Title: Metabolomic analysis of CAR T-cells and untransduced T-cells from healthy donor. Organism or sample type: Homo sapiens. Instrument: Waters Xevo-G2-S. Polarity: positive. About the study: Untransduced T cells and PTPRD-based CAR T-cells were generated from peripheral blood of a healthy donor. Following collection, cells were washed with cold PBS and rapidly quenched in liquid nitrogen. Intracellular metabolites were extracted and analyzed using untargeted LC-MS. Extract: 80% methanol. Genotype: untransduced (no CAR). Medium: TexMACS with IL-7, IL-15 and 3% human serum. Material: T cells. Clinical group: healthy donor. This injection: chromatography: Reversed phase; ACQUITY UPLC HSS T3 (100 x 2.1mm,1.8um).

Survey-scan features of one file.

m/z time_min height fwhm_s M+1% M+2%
141.970 0.62 2.8e5 40 - -
149.965 0.65 2.6e5 5 4 60
125.997 0.67 1.8e6 5 4 2
214.935 0.67 1.1e6 5 4 3
110.018 0.67 1.0e6 5 - -
198.956 0.67 7.3e5 5 17 17
239.986 0.67 4.5e5 5 20 18
224.007 0.67 4.1e5 5 - -
288.945 0.72 1.1e6 6 - -
424.932 0.72 5.2e5 6 - -
272.966 0.72 3.2e5 5 - -
220.952 0.72 2.6e5 6 - -
226.970 0.74 4.2e6 6 4 1
430.950 0.74 2.9e6 5 7 3
158.977 0.74 2.4e6 6 3 -
702.923 0.76 2.9e6 5 11 -
770.916 0.76 2.6e6 5 12 -
838.910 0.76 2.5e6 5 14 -
634.930 0.76 2.3e6 5 11 4
566.937 0.76 2.2e6 6 10 4
906.902 0.76 2.0e6 4 - -
362.956 0.76 1.9e6 6 6 2
498.943 0.76 1.8e6 6 8 -
974.895 0.76 1.6e6 4 - -
1042.888 0.76 1.3e6 4 - -
242.945 0.76 1.1e6 5 - -
1110.880 0.76 9.2e5 4 - -
854.884 0.76 8.7e5 4 - -
786.891 0.76 8.7e5 4 - -
446.925 0.76 8.6e5 5 - -
718.898 0.76 8.5e5 4 - -
922.876 0.76 7.8e5 4 - -
650.905 0.76 6.6e5 4 - -
1178.872 0.76 6.2e5 4 - -
582.912 0.76 6.1e5 4 - -
378.931 0.76 5.7e5 5 - -
514.918 0.76 5.2e5 4 - -
744.906 0.76 5.0e5 4 - -
880.892 0.76 4.9e5 4 - -
812.898 0.76 4.8e5 4 - -
1246.867 0.76 4.2e5 4 - -
676.911 0.76 2.8e5 5 - -
174.952 0.76 2.6e5 6 - -
244.890 0.80 5.7e5 3 - -
261.109 0.82 1.7e6 4 - -
283.093 0.82 1.4e6 5 - -
256.841 0.82 3.5e5 4 - -
254.844 0.82 2.9e5 4 - -
198.878 0.82 2.7e5 4 - -
214.023 0.84 6.8e5 4 - -
271.986 0.84 4.8e5 3 - -
203.069 0.84 4.5e5 5 - -
277.084 0.84 4.2e5 4 14 -
104.116 0.84 3.8e5 3 - -
191.055 0.84 2.8e5 4 - -
239.125 0.85 1.4e6 5 - -
184.088 0.85 7.3e5 4 - -
192.040 0.85 5.0e5 4 - -
205.084 0.85 2.9e5 4 - -
333.991 0.85 2.8e5 3 - -
98.992 0.87 3.5e5 8 - -
284.911 0.87 3.5e5 5 - -
222.906 0.87 3.2e5 7 - -
262.927 0.87 2.7e5 8 - -
348.099 0.92 4.8e6 4 14 2
204.140 0.92 4.3e6 3 11 -
370.083 0.92 2.1e6 3 - -
392.066 0.92 1.2e6 3 - -
330.100 0.92 6.9e5 3 14 -
308.116 0.92 6.8e5 3 14 7
371.078 0.92 4.6e5 3 16 -
347.054 0.92 4.3e5 3 - -
123.065 0.92 4.1e5 3 9 -
512.035 0.92 3.7e5 3 - -
386.069 0.92 3.7e5 3 - -
408.049 0.92 3.3e5 3 - -
352.083 0.92 3.2e5 3 14 -
136.073 0.92 3.1e5 4 - -
374.067 0.92 3.1e5 3 13 -
393.061 0.92 2.9e5 3 - -
450.046 0.92 2.8e5 4 - -
369.037 0.92 2.8e5 3 - -
279.116 1.01 3.7e5 86 - -
308.116 1.13 1.7e6 5 14 7
330.100 1.13 7.5e5 4 14 8
215.034 1.15 3.0e6 4 7 2
137.057 1.15 9.0e5 4 8 -
237.017 1.15 7.1e5 6 7 2
428.072 1.15 4.5e5 11 - -
147.056 1.15 3.4e5 3 - -
488.276 1.15 2.6e5 3 25 -
165.068 1.16 9.3e5 4 12 -
182.096 1.16 8.9e5 4 - -
119.059 1.16 3.0e5 4 - -
344.086 1.16 3.0e5 4 - -
130.060 1.16 2.8e5 4 - -
307.108 1.35 4.4e5 6 26 -
215.033 1.37 4.9e5 6 8 2
464.120 2.81 3.5e5 8 19 4
120.091 2.88 2.8e6 13 10 -
166.100 2.88 1.1e6 14 13 1
232.173 3.19 3.3e5 8 14 2
217.122 3.44 3.2e5 13 10 2
188.086 3.92 3.0e6 6 13 1
146.072 3.92 5.2e5 6 11 1
205.114 3.92 3.8e5 6 14 1
261.154 4.16 1.7e6 7 12 -
157.096 4.17 2.9e5 44 8 -
181.087 4.19 6.5e6 7 10 1
203.071 4.19 6.9e5 7 9 1
261.165 4.35 6.1e5 6 15 2
200.106 4.67 1.3e6 5 9 1
830.822 4.72 8.1e5 5 6 -
712.277 4.72 6.6e5 5 2 -
712.420 4.72 6.6e5 5 - -
831.156 4.72 5.9e5 5 1 -
830.655 4.72 5.8e5 5 136 -
712.562 4.72 5.0e5 5 - -
712.134 4.72 4.8e5 5 9 -
712.705 4.72 3.3e5 5 - -
305.183 4.75 2.7e6 5 13 2
283.198 4.75 3.1e5 5 15 3
523.115 5.08 3.1e5 4 - -
828.158 5.09 2.8e7 5 81 -
709.995 5.09 2.8e7 5 1 -
710.137 5.09 2.7e7 5 0 -
710.279 5.09 2.3e7 5 - -
827.991 5.09 2.2e7 5 122 -
709.850 5.09 2.2e7 5 7 -
710.421 5.09 1.6e7 5 - -
621.369 5.09 1.2e7 5 1 -
621.494 5.09 1.2e7 5 - -
709.706 5.09 9.7e6 5 44 -
827.822 5.09 9.6e6 5 - -
621.619 5.09 9.2e6 5 - -
710.563 5.09 9.0e6 5 - -
621.244 5.09 9.0e6 5 67 -
993.585 5.09 7.5e6 5 12 -
993.786 5.09 7.2e6 5 5 -
993.384 5.09 5.6e6 5 35 -
993.986 5.09 5.5e6 5 2 -
621.118 5.09 3.6e6 5 20 -
994.186 5.09 3.5e6 5 1 -
621.869 5.09 3.3e6 5 - -
1241.730 5.09 3.3e6 4 26 -
1241.479 5.09 2.5e6 4 128 -
1242.232 5.09 2.4e6 4 7 -
993.184 5.09 2.3e6 5 - -
621.994 5.09 1.7e6 5 - -
834.480 5.09 1.5e6 5 21 -
715.413 5.09 1.4e6 5 12 28
831.983 5.09 1.3e6 5 77 -
715.555 5.09 1.3e6 5 8 39
834.313 5.09 1.2e6 5 108 -
694.984 5.09 1.2e6 5 - -
695.128 5.09 1.2e6 5 - -
810.648 5.09 1.2e6 5 3 -
1241.228 5.09 1.0e6 4 - -
715.269 5.09 9.4e5 5 18 15
834.815 5.09 9.1e5 5 18 49
715.698 5.09 9.0e5 5 11 57
810.481 5.09 8.9e5 5 124 -
695.270 5.09 8.8e5 5 - -
694.841 5.09 8.7e5 5 6 -
831.818 5.09 8.4e5 5 149 -
810.981 5.09 8.2e5 5 - -
836.975 5.09 7.5e5 5 101 -
998.180 5.09 7.2e5 5 5 -
998.381 5.09 6.4e5 5 - -
997.980 5.09 6.4e5 5 16 -
713.415 5.09 6.1e5 5 - -
1001.375 5.09 5.8e5 5 33 -
1001.175 5.09 5.7e5 5 30 -
695.413 5.09 5.5e5 5 - -
715.842 5.09 5.4e5 5 9 77
713.558 5.09 5.1e5 5 - -
619.118 5.09 5.1e5 5 - -
713.272 5.09 5.0e5 5 - -
789.139 5.09 4.9e5 5 - -
619.243 5.09 4.9e5 5 - -
707.417 5.09 4.8e5 5 - -
619.367 5.09 4.7e5 5 - -
707.561 5.09 4.6e5 5 - -
834.146 5.09 4.5e5 5 - -
998.580 5.09 4.5e5 5 - -
1001.576 5.09 4.5e5 5 40 -
831.652 5.09 4.2e5 5 76 -
997.779 5.09 4.1e5 5 62 -
713.700 5.09 4.0e5 5 - -
835.150 5.09 4.0e5 5 79 -
788.971 5.09 3.8e5 5 118 -
1000.973 5.09 3.8e5 5 43 13
707.703 5.09 3.7e5 5 - -
694.697 5.09 3.6e5 5 37 -
618.991 5.09 3.4e5 5 68 -
789.473 5.09 3.4e5 5 - -
810.312 5.09 3.3e5 5 83 -
676.548 5.09 3.3e5 5 - -
655.800 5.09 3.2e5 5 - -
717.980 5.09 3.2e5 5 13 -
695.557 5.09 3.2e5 5 - -
715.125 5.09 3.1e5 5 66 -
713.129 5.09 3.1e5 5 - -
656.000 5.09 3.1e5 5 - -
676.691 5.09 2.9e5 5 - -
707.274 5.09 2.9e5 5 - -
661.398 5.09 2.8e5 5 - -
715.987 5.09 2.7e5 5 - -
1004.367 5.09 2.7e5 5 39 18
707.847 5.09 2.6e5 5 - -
1001.777 5.09 2.6e5 5 41 -
349.212 5.25 4.9e6 4 15 3
275.165 5.25 1.8e6 5 16 7
327.228 5.25 6.6e5 4 17 -
344.256 5.25 3.6e5 5 19 -
365.186 5.25 3.0e5 5 16 10
706.140 5.33 7.8e6 5 - -
706.283 5.33 7.6e6 5 - -
823.662 5.33 7.6e6 5 76 -
705.997 5.33 6.0e6 5 7 -
706.425 5.33 6.0e6 5 1 -
823.495 5.33 5.7e6 5 128 -
706.567 5.33 4.0e6 5 - -
617.998 5.33 3.4e6 5 1 -
618.123 5.33 3.3e6 5 - -
618.248 5.33 2.6e6 5 - -
705.853 5.33 2.6e6 5 41 -
617.873 5.33 2.5e6 5 66 -
823.327 5.33 2.3e6 5 - -
706.710 5.33 2.3e6 5 - -
988.192 5.33 1.5e6 5 12 -
988.393 5.33 1.5e6 5 5 -
987.991 5.33 1.1e6 5 33 -
988.593 5.33 1.1e6 5 2 -
617.747 5.33 1.0e6 5 19 -
618.498 5.33 9.6e5 5 - -
988.793 5.33 7.1e5 5 - -
549.444 5.33 6.0e5 5 - -
549.555 5.33 5.8e5 5 - -
829.987 5.33 4.9e5 5 28 -
618.623 5.33 4.9e5 5 - -
987.790 5.33 4.7e5 5 - -
549.332 5.33 4.3e5 5 109 -
711.560 5.33 3.8e5 5 11 32
829.819 5.33 3.8e5 5 116 -
711.703 5.33 3.6e5 5 9 46
830.320 5.33 3.2e5 5 21 53
1234.989 5.33 3.0e5 5 25 -
549.778 5.33 2.9e5 5 - -
827.490 5.33 2.9e5 5 - -
711.417 5.33 2.7e5 5 18 18
711.847 5.33 2.6e5 5 8 68
832.480 5.33 2.6e5 5 91 -
363.193 5.35 2.9e5 5 15 -
393.244 5.71 1.0e7 4 20 3
371.259 5.71 1.8e6 4 18 3
388.287 5.71 1.5e6 4 18 3
409.217 5.71 7.9e5 4 19 10
205.107 5.71 4.1e5 4 18 -
393.598 5.71 2.6e5 4 - -
301.152 5.78 2.9e5 4 - -
333.179 5.78 2.6e5 4 - -
407.222 5.79 2.6e5 5 19 -
332.191 5.84 3.8e5 5 - -
477.270 5.96 3.5e5 5 24 6
335.134 6.10 2.6e6 4 19 7
432.317 6.11 2.9e6 4 20 4
415.289 6.11 2.7e6 4 20 4
453.248 6.11 1.1e6 4 20 11
437.479 6.11 7.2e5 4 10 -
227.122 6.11 5.1e5 4 22 -
437.648 6.11 3.6e5 4 45 -
460.350 6.11 2.9e5 5 23 -
437.273 6.13 9.7e6 6 34 5
216.084 6.20 9.0e5 5 10 6
451.252 6.22 3.0e5 5 21 -
210.127 6.23 5.4e5 4 12 -
377.209 6.27 3.8e5 4 19 7
521.301 6.34 5.6e5 5 26 6
481.306 6.47 1.3e7 5 28 5
476.347 6.47 3.2e6 4 21 5
459.319 6.47 2.8e6 4 21 5
497.278 6.47 1.1e6 4 21 11
481.520 6.47 6.9e5 4 - -
249.137 6.47 5.3e5 4 23 -
481.697 6.47 3.5e5 4 - -
504.380 6.47 2.8e5 5 26 6
495.283 6.58 3.0e5 5 25 -
565.331 6.68 7.7e5 5 28 7
421.240 6.70 5.9e5 4 20 8
525.333 6.81 1.1e7 5 28 6
520.377 6.81 2.6e6 4 24 5
503.349 6.81 2.1e6 4 24 5
541.307 6.81 9.0e5 4 24 12
525.558 6.81 5.5e5 4 - -
271.152 6.81 4.5e5 4 26 -
179.078 6.81 4.1e5 5 12 -
525.743 6.81 2.7e5 4 - -
609.361 6.98 1.0e6 5 31 8
269.112 7.07 7.3e5 5 16 3
247.128 7.07 6.9e5 5 17 -
201.119 7.07 4.3e5 5 16 -
188.086 7.07 4.1e5 5 13 -
159.104 7.07 3.0e5 5 13 -
465.270 7.08 7.0e5 4 21 -
569.364 7.12 9.5e6 4 28 6
564.408 7.12 1.9e6 4 26 7
547.380 7.12 1.4e6 4 27 6
585.339 7.12 6.8e5 4 28 14
569.599 7.12 4.0e5 4 - -
293.167 7.12 3.6e5 4 28 -
200.160 7.15 1.2e6 4 16 1
653.392 7.27 1.0e6 4 33 9
613.394 7.41 5.8e6 4 27 7
318.191 7.41 1.3e6 4 30 -
608.438 7.41 1.3e6 4 29 8
591.409 7.41 8.1e5 4 30 8
629.368 7.41 4.6e5 4 29 16
315.182 7.41 2.9e5 4 32 -
509.300 7.43 6.0e5 5 25 -
303.199 7.43 3.9e5 5 17 -
697.422 7.54 9.0e5 5 34 10
360.205 7.54 3.9e5 6 35 -
309.152 7.58 4.4e5 4 20 7
479.286 7.58 2.6e5 4 24 -
657.423 7.66 3.0e6 5 29 8
340.206 7.66 1.4e6 5 32 -
652.467 7.66 7.4e5 5 33 9
329.213 7.66 4.4e5 5 34 -
635.439 7.66 4.1e5 5 32 8
673.398 7.66 2.6e5 5 33 17
309.152 7.70 7.1e5 5 18 7
553.330 7.75 4.4e5 4 27 -
741.452 7.78 7.3e5 5 38 11
382.220 7.78 5.0e5 5 37 -
701.454 7.92 1.6e6 4 32 10
362.221 7.92 1.2e6 4 35 -
696.497 7.92 4.0e5 4 35 10
351.229 7.92 3.9e5 4 34 -
359.740 7.92 2.6e5 4 34 -
353.146 7.97 4.0e5 7 21 8
404.235 8.02 5.2e5 4 40 -
785.481 8.02 5.1e5 4 40 12
597.360 8.04 2.9e5 4 28 -
384.236 8.14 8.6e5 4 37 -
381.755 8.14 2.7e5 4 37 -
373.243 8.14 2.6e5 4 38 -
745.483 8.16 8.2e5 5 37 11
309.141 8.16 6.7e5 4 12 -
205.077 8.19 7.6e6 5 8 1
183.093 8.19 4.0e6 4 8 1
155.060 8.19 2.3e6 4 5 -
387.163 8.19 1.3e6 4 14 3
98.993 8.19 1.1e6 4 - -
127.026 8.19 1.0e6 4 4 1
449.139 8.19 8.3e5 4 16 -
267.052 8.19 4.7e5 5 9 -
631.226 8.19 3.2e5 4 - -
293.110 8.19 2.8e5 4 - -
829.511 8.23 3.8e5 5 - -
426.250 8.24 4.1e5 5 41 -
325.255 8.29 6.9e6 5 24 3
233.184 8.29 3.7e5 5 17 -
789.512 8.36 4.3e5 5 40 11
406.250 8.38 6.4e5 5 40 -
448.264 8.44 3.8e5 4 45 -
487.302 8.50 2.9e5 5 47 -
518.284 8.51 3.2e5 6 27 10
254.157 8.53 5.4e5 5 14 -
428.266 8.56 5.1e5 5 42 -
339.154 8.62 8.9e5 5 13 3
470.280 8.63 2.7e5 5 49 -
509.317 8.67 3.1e5 5 49 -
450.280 8.77 3.9e5 4 44 -
531.332 8.84 2.9e5 4 54 -
242.304 8.89 6.6e5 7 20 2
526.292 8.89 2.7e5 4 23 -
472.296 8.94 3.2e5 5 47 -
553.347 8.99 2.8e5 5 51 -
369.167 9.02 5.6e5 5 14 3
494.311 9.12 2.9e5 4 48 -
343.201 9.23 4.3e5 4 18 4
516.326 9.28 2.6e5 5 51 -
399.181 9.38 3.0e5 4 14 -
331.233 9.52 9.4e5 8 20 8
387.232 9.54 1.2e6 5 20 4
431.262 9.80 1.4e6 4 22 5
357.118 9.80 7.8e5 4 20 7
160.056 9.80 4.5e5 4 9 5
176.085 9.80 3.7e5 4 12 -
475.292 10.03 1.1e6 5 24 5
242.304 10.18 4.2e5 87 20 2
519.321 10.23 7.1e5 4 26 6
388.260 10.35 3.1e5 6 - -
283.175 10.39 4.6e5 5 16 -
125.997 10.42 3.9e5 584 - -
563.351 10.42 3.9e5 5 29 7
389.283 10.52 4.4e5 13 23 4
607.382 10.59 3.1e5 4 32 9
318.327 10.81 4.6e5 5 22 -
